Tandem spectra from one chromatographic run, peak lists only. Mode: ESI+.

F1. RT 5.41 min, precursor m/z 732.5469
  106.9493|57
  156.0251|49
  184.0365|55
  184.0730|100
  216.9233|60
  330.0558|62
  353.2931|55
  385.1628|62
  418.0354|53
  430.1016|51
  436.0805|62
  463.4287|57
  486.2439|83
  506.9836|70
  630.7405|53
  631.4262|57
  673.2133|57
  703.8605|68
  704.9923|66
  708.8923|60
  729.3134|72
  732.5579|70

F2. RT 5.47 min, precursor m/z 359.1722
  87.0436|7
  131.0014|7
  145.0976|6
  155.0262|6
  158.0316|8
  169.0207|7
  184.0269|6
  217.0455|9
  223.0931|7
  228.0626|11
  278.1490|13
  293.0536|9
  300.0056|14
  309.9165|7
  311.0630|8
  319.1959|9
  337.2071|10
  338.2176|6
  357.2212|14
  357.2589|17
  357.2900|8
  359.1752|100

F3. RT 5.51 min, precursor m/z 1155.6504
  129.0583|10
  129.0927|9
  153.1260|9
  155.1446|25
  163.0580|10
  187.1482|10
  223.0208|15
  239.0950|11
  255.2279|12
  267.8202|11
  283.1937|91
  301.2014|100
  302.2023|28
  365.2600|12
  383.2775|10
  478.1981|12
  547.3681|10
  609.3087|9
  683.4763|10
  848.9202|9
  960.2631|10
  991.3995|9

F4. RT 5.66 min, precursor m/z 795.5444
  142.9323|3
  184.0748|4
  239.0948|3
  303.0796|4
  335.1495|2
  347.2044|2
  361.1700|3
  433.9425|3
  461.1235|2
  486.9710|2
  489.0711|3
  504.9465|4
  513.2891|3
  535.1636|4
  542.9517|3
  558.0137|3
  722.0228|2
  729.9837|3
  742.9971|3
  767.6799|3
  786.2840|3
  795.5452|100

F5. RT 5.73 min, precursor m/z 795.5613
  110.0553|46
  149.0638|62
  179.0695|69
  198.9947|60
  253.0387|54
  274.1194|100
  329.0695|60
  334.8875|54
  398.1968|77
  447.1523|58
  538.3474|58
  538.5248|62
  549.4945|54
  571.0357|62
  642.8645|56
  713.1384|48
  739.7361|92
  742.2912|56
  746.8011|67
  755.2023|54
  792.6065|75
  793.5275|73

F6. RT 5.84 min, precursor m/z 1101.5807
  169.0314|9
  213.1114|100
  214.1125|9
  219.0952|9
  231.1238|51
  233.1268|18
  238.1165|10
  285.9560|11
  309.0322|11
  333.0074|11
  345.1984|9
  370.1563|9
  392.7429|9
  401.2959|11
  433.1992|10
  490.5295|10
  513.2374|11
  530.2990|9
  539.2214|20
  851.5779|10
  884.5029|10
  914.9265|9

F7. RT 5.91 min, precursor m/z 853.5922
  167.9783|6
  190.9732|6
  226.9752|6
  353.0455|5
  389.2958|7
  391.1183|5
  458.9247|5
  488.9654|5
  520.3629|6
  534.0438|5
  556.0784|5
  556.5415|5
  561.1958|4
  598.2861|6
  603.0607|5
  615.8700|4
  659.0922|8
  751.0349|5
  813.0958|6
  833.6194|6
  851.5665|5
  853.5916|100

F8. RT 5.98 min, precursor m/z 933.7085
  243.0896|6
  261.1002|6
  262.1004|1
  319.1966|8
  320.1989|2
  337.2053|45
  338.2078|9
  339.2094|2
  343.1793|1
  343.2237|5
  344.2253|1
  355.2169|100
  356.2200|19
  357.2195|4
  359.2103|1
  373.2263|10
  374.2328|2
  635.4559|90
  636.4611|35
  637.4642|10
  638.4603|3
  639.4516|2

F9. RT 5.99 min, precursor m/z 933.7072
  231.1194|2
  243.0899|4
  261.1003|10
  319.1936|2
  321.2384|2
  337.2031|22
  338.2055|6
  339.2170|3
  343.2184|11
  355.2153|93
  356.2177|9
  357.2155|4
  359.1877|2
  373.2254|11
  635.3178|2
  635.3774|4
  635.4597|100
  636.4568|40
  637.4609|8
  638.4641|2
  651.6833|2
  931.4795|3

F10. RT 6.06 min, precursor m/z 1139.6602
  129.0531|9
  155.1423|16
  239.0920|5
  255.2324|8
  261.1309|4
  283.0429|4
  283.1011|4
  283.1901|54
  284.1932|11
  301.2008|100
  302.2020|19
  339.1965|6
  383.2799|6
  403.1490|5
  411.2374|7
  429.2529|6
  447.2650|12
  593.3240|5
  829.4596|4
  829.5502|6
  836.9827|6
  1054.7765|7

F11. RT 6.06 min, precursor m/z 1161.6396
  85.0344|6
  142.0223|5
  283.1956|5
  295.2217|6
  301.1763|8
  307.2331|7
  343.9858|6
  348.0474|5
  351.1828|5
  401.2007|8
  416.2590|6
  431.4142|5
  441.2922|6
  569.3383|6
  583.2892|5
  601.3634|6
  692.3217|6
  758.3246|6
  761.3535|5
  1015.5793|13
  1092.1104|6
  1161.6411|100

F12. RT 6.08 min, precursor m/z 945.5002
  86.0980|3
  146.0933|4
  322.2576|4
  330.1194|3
  399.0348|3
  423.2773|5
  430.1543|3
  451.2405|5
  453.1463|4
  456.2331|3
  502.3499|4
  510.6063|3
  517.0248|3
  569.3575|3
  697.3809|7
  799.4313|4
  800.4282|3
  844.4251|4
  865.7009|3
  907.0143|4
  924.9207|4
  945.5065|100

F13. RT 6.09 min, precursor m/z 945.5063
  138.0583|8
  140.9958|6
  231.1223|9
  267.1367|7
  274.1353|7
  329.2350|6
  387.2498|5
  438.8216|5
  459.0562|6
  488.0143|6
  531.0474|6
  671.2139|5
  723.0046|6
  799.4738|6
  819.4244|6
  834.7706|5
  843.3726|5
  865.0800|6
  922.0711|5
  939.1932|5
  943.0131|8
  945.5043|100

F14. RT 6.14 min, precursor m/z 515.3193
  104.1069|25
  131.0819|7
  149.0231|7
  159.0135|8
  247.0616|7
  265.0418|7
  271.1248|7
  313.2852|15
  338.0932|8
  358.2764|9
  387.0391|7
  439.2855|8
  450.1267|7
  459.2481|65
  460.2479|24
  486.2771|8
  496.3412|9
  500.3126|8
  512.2608|8
  513.1260|8
  513.4945|8
  515.3135|100

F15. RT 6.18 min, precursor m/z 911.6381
  104.1053|9
  136.9238|5
  180.0719|7
  221.1510|5
  295.1950|6
  314.2059|6
  370.0866|6
  373.7845|8
  495.2985|7
  518.2791|8
  550.6369|7
  595.1827|7
  666.3635|6
  682.6448|7
  705.3611|6
  803.8710|7
  841.7766|6
  847.0352|8
  880.4666|8
  886.4586|6
  908.6561|5
  911.6253|100

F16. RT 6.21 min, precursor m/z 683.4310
  104.1057|9
  172.0544|8
  213.1038|10
  234.0417|9
  243.0318|7
  271.1527|9
  299.2484|8
  359.3148|8
  376.2687|10
  406.0233|10
  454.2863|9
  538.5207|9
  572.9800|10
  584.2651|10
  597.3010|8
  597.3289|8
  630.0870|9
  632.2796|8
  658.8092|7
  680.5236|9
  681.4202|7
  683.4350|100

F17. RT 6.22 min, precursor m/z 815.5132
  152.0688|7
  160.8532|7
  174.0070|8
  184.0744|53
  359.1404|8
  359.9379|7
  427.3156|10
  479.3471|7
  489.7751|8
  518.3119|12
  521.7204|7
  627.0602|8
  641.5882|8
  696.5440|10
  699.4144|8
  717.4499|9
  740.2125|8
  765.9861|7
  768.5256|8
  812.5961|7
  813.3547|8
  815.5167|100

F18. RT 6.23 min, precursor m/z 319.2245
  115.0350|5
  154.9414|5
  175.1147|6
  210.9494|6
  232.0163|5
  232.9166|6
  245.9304|9
  249.9113|5
  254.1072|8
  272.9817|7
  274.9156|5
  288.7408|7
  294.9571|7
  298.1739|10
  312.9994|6
  319.2268|100

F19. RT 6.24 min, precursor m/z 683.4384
  134.0892|3
  206.0948|3
  226.1102|4
  234.9199|3
  243.2888|3
  259.1214|3
  286.2906|3
  300.1277|3
  307.0288|4
  355.0287|4
  379.2701|3
  385.1093|3
  385.2556|4
  388.0312|4
  533.3539|3
  539.5518|4
  597.3378|5
  638.7736|3
  649.0249|3
  664.4988|3
  680.4849|4
  683.4349|100

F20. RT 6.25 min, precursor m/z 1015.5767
  85.0276|81
  169.0509|60
  283.1965|100
  353.1796|43
  359.1688|51
  422.2400|49
  426.2188|49
  434.2105|57
  444.1341|47
  525.2877|83
  577.5071|45
  581.2084|51
  660.3362|51
  701.7473|51
  739.3608|53
  745.0530|51
  783.9592|53
  936.6646|51
  955.3544|47
  972.9966|45
  988.0035|51
  1009.7813|45

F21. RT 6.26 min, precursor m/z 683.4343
  155.0665|3
  171.0230|3
  220.0242|3
  233.1259|3
  240.0099|3
  243.1242|7
  334.9944|3
  414.2979|3
  476.0599|3
  496.2500|4
  539.5252|5
  556.2943|3
  589.4714|4
  597.3173|3
  598.3321|3
  605.6432|3
  610.8876|3
  611.7383|4
  641.0003|4
  659.0537|3
  680.4955|3
  683.4341|100

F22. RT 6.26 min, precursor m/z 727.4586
  145.0627|4
  163.0405|4
  184.0706|10
  185.0066|5
  230.1194|3
  274.1335|4
  277.1056|4
  283.1570|4
  303.9302|5
  305.2622|4
  333.6791|3
  358.0206|5
  389.2071|3
  403.1125|4
  522.1675|5
  554.2685|5
  579.8513|4
  591.5004|5
  641.3354|5
  651.0180|4
  725.5925|4
  727.4633|100

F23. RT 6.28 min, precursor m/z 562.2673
  87.0422|9
  104.1087|10
  136.9927|11
  179.0663|12
  184.0775|19
  239.0936|11
  254.9875|10
  289.0946|11
  293.1826|21
  311.1898|33
  329.2164|11
  347.2013|16
  386.1044|10
  392.2129|11
  399.2520|9
  435.1569|10
  439.2265|12
  454.2245|10
  489.2053|17
  491.1519|10
  514.9846|10
  562.2663|100

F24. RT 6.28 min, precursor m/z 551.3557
  129.0508|1
  155.0041|1
  205.0365|1
  231.1224|1
  314.2251|2
  322.1257|1
  329.2009|1
  379.6677|2
  395.2189|1
  401.3062|1
  408.2270|1
  412.4177|1
  417.9529|1
  446.6808|1
  465.2525|2
  480.0366|2
  481.2487|2
  491.0301|1
  522.2094|1
  549.3042|3
  549.4443|1
  551.3561|100

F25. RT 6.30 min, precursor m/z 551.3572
  132.9727|2
  199.0931|2
  215.0861|2
  219.2075|2
  245.1402|2
  286.1093|2
  311.1867|6
  312.1950|5
  317.0562|2
  329.1937|7
  430.7080|2
  465.2535|2
  475.2140|2
  481.2382|9
  481.7378|4
  483.7113|2
  490.2439|3
  491.7411|3
  545.2789|2
  548.3165|2
  548.4186|2
  551.3545|100

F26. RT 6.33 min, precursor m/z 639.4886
  107.8507|2
  321.2106|17
  322.2166|4
  327.8173|2
  337.1006|2
  339.2215|100
  339.3253|2
  340.2238|19
  341.2186|4
  345.2317|2
  350.0395|2
  351.1616|3
  357.2324|92
  358.2340|19
  359.2344|2
  375.2424|33
  376.2473|12
  393.2394|2
  453.0912|2
  492.1719|2
  579.2322|2
  639.4899|80

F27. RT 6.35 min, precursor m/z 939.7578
  194.0309|2
  264.1759|3
  321.2129|9
  324.2602|3
  339.2207|48
  340.2258|4
  345.2351|7
  353.2152|4
  355.2189|3
  357.2335|50
  358.2367|9
  359.2357|3
  362.2439|3
  375.2390|20
  376.2402|8
  377.2078|3
  539.9843|3
  639.4882|100
  640.4885|35
  641.4935|13
  643.4755|3
  764.6633|3

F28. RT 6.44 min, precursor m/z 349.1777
  188.0659|7
  193.0805|9
  199.1476|8
  204.1832|5
  230.8099|5
  247.9431|6
  256.9370|10
  264.2721|6
  278.9437|7
  293.2151|5
  296.9420|5
  308.9782|10
  322.9761|9
  333.3178|10
  349.1771|100

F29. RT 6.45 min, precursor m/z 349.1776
  80.9451|8
  90.9787|9
  97.0162|7
  179.0378|5
  184.0674|6
  215.0195|7
  242.8971|7
  250.1132|8
  255.0578|8
  265.2166|6
  269.9345|7
  311.1313|5
  313.9844|9
  330.1894|10
  345.6697|8
  347.2654|8
  349.1798|100

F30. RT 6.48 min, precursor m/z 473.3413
  130.8573|8
  154.9971|7
  175.1322|6
  187.1230|9
  201.0148|6
  201.1201|5
  225.0961|8
  239.2480|7
  278.1154|5
  299.2547|5
  300.9995|6
  306.2030|5
  333.1665|5
  341.6824|5
  355.2067|5
  392.3438|5
  392.9827|7
  403.8415|5
  410.0865|6
  410.1772|6
  459.7751|6
  473.3465|100

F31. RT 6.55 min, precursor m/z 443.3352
  81.0719|6
  82.0672|7
  91.0559|5
  120.0528|5
  158.1566|8
  161.0880|5
  165.0894|5
  180.0914|6
  184.0749|6
  185.9876|7
  193.1627|4
  222.9039|6
  253.0358|6
  273.1479|7
  273.1763|5
  282.9963|7
  354.8628|5
  377.2997|5
  412.1227|5
  421.0219|7
  441.3540|5
  443.3335|100

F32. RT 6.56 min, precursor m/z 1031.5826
  152.9860|7
  192.0928|6
  301.1968|5
  349.2638|5
  367.8132|6
  413.8792|5
  430.5229|5
  512.2819|5
  531.1605|5
  563.7789|7
  585.3157|9
  651.0994|5
  653.0613|6
  749.2495|5
  777.4125|5
  885.5137|5
  887.5657|5
  970.0898|5
  971.9716|5
  1028.7314|6
  1029.6044|19
  1031.5851|100

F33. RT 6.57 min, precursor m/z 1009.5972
  83.0522|9
  129.0501|11
  155.1433|54
  221.0859|18
  237.2191|10
  239.0937|14
  283.1872|18
  301.2007|100
  302.2094|22
  347.2644|11
  365.2658|9
  366.2727|11
  383.2786|50
  384.2789|15
  401.2848|34
  430.7457|11
  447.2575|14
  466.3511|13
  493.0280|11
  548.3562|15
  761.1125|9
  829.5185|9

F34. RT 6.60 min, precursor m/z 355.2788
  91.0642|72
  95.0223|65
  97.1010|42
  131.0949|65
  135.1179|32
  173.1371|48
  177.1296|40
  198.0631|32
  229.0240|50
  288.9076|33
  288.9275|38
  293.2517|37
  295.1469|35
  331.3004|100
  353.2542|85

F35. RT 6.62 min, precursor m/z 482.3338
  86.0948|30
  104.1059|100
  117.0913|19
  127.0976|16
  141.0683|12
  150.9808|11
  168.0092|20
  177.1106|12
  184.0718|76
  185.9567|15
  211.0630|11
  283.1758|30
  286.7489|12
  310.3186|21
  313.2472|13
  340.3011|17
  341.3079|65
  342.3169|12
  423.7603|26
  464.3114|12
  480.3517|32
  480.4144|15

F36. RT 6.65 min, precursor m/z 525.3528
  81.0694|8
  93.0701|10
  106.0521|19
  117.0934|17
  118.0881|10
  124.9851|8
  145.0495|7
  157.1295|7
  177.0187|7
  184.0748|20
  239.1500|7
  341.2129|8
  341.3029|21
  353.3010|11
  421.2744|33
  465.2272|8
  495.0031|13
  508.2618|9
  508.3095|14
  522.3365|12
  523.3615|12
  525.3509|100

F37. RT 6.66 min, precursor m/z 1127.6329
  127.1124|18
  131.0490|12
  186.0708|10
  187.1342|10
  237.1645|11
  239.0962|9
  254.9857|10
  255.1606|60
  256.1667|10
  264.1857|9
  273.1703|100
  274.1757|31
  331.8657|11
  347.2681|9
  383.1963|12
  383.2801|11
  401.2960|11
  419.2243|24
  420.2329|17
  666.9503|11
  1013.0276|10
  1124.1797|12

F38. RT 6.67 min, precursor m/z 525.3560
  88.0398|9
  98.9790|8
  106.0512|9
  155.0152|14
  168.0377|9
  175.1286|6
  184.0749|41
  185.0773|7
  186.1220|7
  244.1731|8
  246.8917|7
  260.0430|7
  339.2397|7
  341.3047|29
  342.3099|19
  343.3026|7
  465.2437|6
  504.0586|6
  508.3022|8
  516.0784|12
  522.3821|6
  525.3547|100

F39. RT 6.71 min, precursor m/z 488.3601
  82.9469|8
  134.9978|8
  204.9544|9
  221.0691|7
  236.2291|7
  240.9539|10
  247.2360|8
  292.8412|7
  313.2732|39
  315.2806|7
  324.2985|13
  337.1001|7
  341.2384|9
  356.1731|9
  387.2220|9
  397.8462|7
  403.0493|7
  413.0248|8
  429.3360|8
  455.2628|9
  485.3416|8
  488.3636|100

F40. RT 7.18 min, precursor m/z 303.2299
  80.9456|8
  85.0437|13
  113.0607|7
  115.0734|6
  155.1474|9
  162.0242|4
  165.1447|11
  171.0737|5
  179.1002|5
  190.0460|4
  193.1208|6
  243.9793|6
  257.1588|5
  265.1933|5
  283.1748|8
  285.1318|5
  289.0164|6
  299.9850|5
  303.2271|100

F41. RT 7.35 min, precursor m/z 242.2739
  98.1047|100
  191.1750|78
  225.0958|100

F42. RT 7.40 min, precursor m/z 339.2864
  90.0506|8
  121.1013|5
  122.9334|4
  149.1309|4
  151.1512|7
  162.9028|6
  185.1607|5
  193.1210|5
  197.8631|3
  221.1907|6
  232.2235|7
  253.1406|3
  273.1219|4
  281.1278|4
  337.0539|9
  337.1057|100
  337.1454|5
  337.2748|32
  339.2850|74

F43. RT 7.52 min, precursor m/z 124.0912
  123.0926|20
  123.9655|4
  124.0361|4
  124.0873|100

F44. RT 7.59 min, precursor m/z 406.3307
  80.9469|8
  83.0865|6
  123.1124|4
  125.0075|6
  184.0704|14
  195.1058|4
  251.0781|4
  257.2313|6
  331.2512|4
  360.3202|23
  361.3290|6
  365.1986|4
  406.3338|100

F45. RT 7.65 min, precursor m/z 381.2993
  97.0898|8
  107.9691|8
  114.0941|6
  122.0158|11
  143.9590|7
  145.0295|8
  179.1435|6
  187.0044|7
  200.8648|7
  215.0195|8
  224.1391|9
  241.0633|6
  265.1392|6
  312.9807|8
  321.3247|12
  338.3291|15
  339.1786|6
  356.8964|7
  357.0946|5
  357.1944|13
  359.1913|6
  381.2953|100

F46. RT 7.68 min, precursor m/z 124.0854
  78.0334|2
  83.0581|2
  102.9584|3
  116.9636|4
  124.0867|100

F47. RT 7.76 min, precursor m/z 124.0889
  74.9358|3
  84.0447|3
  117.9619|3
  124.0867|100

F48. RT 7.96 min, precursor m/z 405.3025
  111.0841|9
  121.0283|100
  122.0307|7
  156.0098|6
  159.1141|9
  164.0438|6
  181.0472|99
  182.0551|6
  184.0717|34
  206.1917|6
  262.2492|5
  266.8065|8
  337.1007|5
  360.3312|8
  386.3418|11
  395.2302|9
  403.3433|9
  405.2975|20

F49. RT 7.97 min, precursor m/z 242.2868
  79.0563|7
  90.9677|8
  184.0582|6
  184.8875|10
  202.9003|8
  203.0998|7
  242.2842|100

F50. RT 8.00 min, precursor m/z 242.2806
  85.0964|8
  120.9787|7
  139.9862|9
  184.8930|17
  200.1128|6
  218.0955|8
  238.9327|5
  242.2820|100

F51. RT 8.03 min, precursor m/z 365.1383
  83.0447|13
  125.0184|7
  162.0993|7
  184.0720|8
  184.8755|6
  229.0708|6
  264.2499|6
  278.0327|8
  323.1609|7
  326.3224|7
  336.8042|6
  347.1102|8
  355.9098|9
  363.1869|9
  363.3218|6
  365.1357|100

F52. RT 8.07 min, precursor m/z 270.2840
  83.0850|100
  84.0840|100
  85.1025|77
  111.1114|83
  149.0696|77
  209.0937|67
  252.2672|87

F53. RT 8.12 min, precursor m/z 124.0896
  107.0593|3
  124.0862|100

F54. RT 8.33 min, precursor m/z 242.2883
  169.1373|100
  185.1064|69
  212.1214|65

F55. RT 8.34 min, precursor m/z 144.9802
  85.0390|9
  116.9705|5
  117.9799|3
  119.9693|5
  120.9667|4
  121.9659|100
  123.9714|3
  131.9621|20
  144.9799|14

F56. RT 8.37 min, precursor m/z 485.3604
  86.0983|8
  97.0663|7
  181.1606|7
  259.1232|9
  284.8115|10
  303.2272|5
  351.8020|5
  385.8889|5
  412.3811|5
  431.2546|6
  443.1128|5
  483.3234|10
  485.3585|100

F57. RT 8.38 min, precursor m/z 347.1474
  83.0203|9
  103.0536|12
  110.0557|6
  111.0376|9
  131.0498|100
  132.0460|8
  150.0268|6
  177.1416|10
  185.8832|6
  210.0807|7
  241.0895|11
  242.8485|10
  286.1248|4
  299.9323|4
  331.2831|7
  345.1811|5
  347.1488|7

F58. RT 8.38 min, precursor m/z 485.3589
  80.9482|6
  132.9852|5
  181.1621|5
  209.1359|7
  248.0926|4
  248.1399|5
  275.2511|7
  279.0034|8
  280.1233|6
  317.1734|6
  321.1202|6
  331.8379|7
  483.3405|4
  485.3591|100

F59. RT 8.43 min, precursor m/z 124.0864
  115.9595|1
  124.0870|100

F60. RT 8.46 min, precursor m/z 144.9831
  76.9314|3
  116.9738|4
  117.9571|3
  121.9062|4
  121.9664|100
  131.9632|24
  144.9808|24

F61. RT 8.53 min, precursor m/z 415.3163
  80.9495|31
  82.9435|5
  88.0505|7
  97.0983|7
  107.0492|8
  111.1148|6
  133.0970|5
  136.1258|6
  147.0439|75
  149.0217|5
  149.0626|5
  152.0545|6
  155.0295|5
  165.0532|100
  166.0583|6
  170.1966|10
  244.9566|6
  301.8192|5
  357.1552|6
  360.8171|6
  372.1797|7
  413.3039|6

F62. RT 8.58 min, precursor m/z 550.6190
  151.0598|40
  158.9685|32
  226.0931|40
  233.1974|51
  248.2376|30
  252.8776|68
  258.9129|64
  276.8764|38
  298.2812|47
  298.3462|100
  300.3447|45
  304.1032|34
  325.2223|38
  366.3636|58
  384.7301|34
  462.7616|34
  467.3477|49
  475.2890|42
  511.2909|32
  547.4843|79
  547.5720|38
  548.5050|51

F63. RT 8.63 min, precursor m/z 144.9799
  98.9499|3
  103.9561|4
  111.0460|3
  117.0324|3
  121.9670|100
  131.9598|23
  133.9634|2
  144.9819|17

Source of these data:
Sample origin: Homo sapiens
Instrument: impact
Study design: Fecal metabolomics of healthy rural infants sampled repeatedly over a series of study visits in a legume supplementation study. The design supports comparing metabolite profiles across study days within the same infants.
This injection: extract: ethanol-water (9:1); clinical group: healthy; method: C18 reverse phase, ESI positive, Maxis Impact HD; time: day 24; material: feces
Study: Malawi Legume Study
Repository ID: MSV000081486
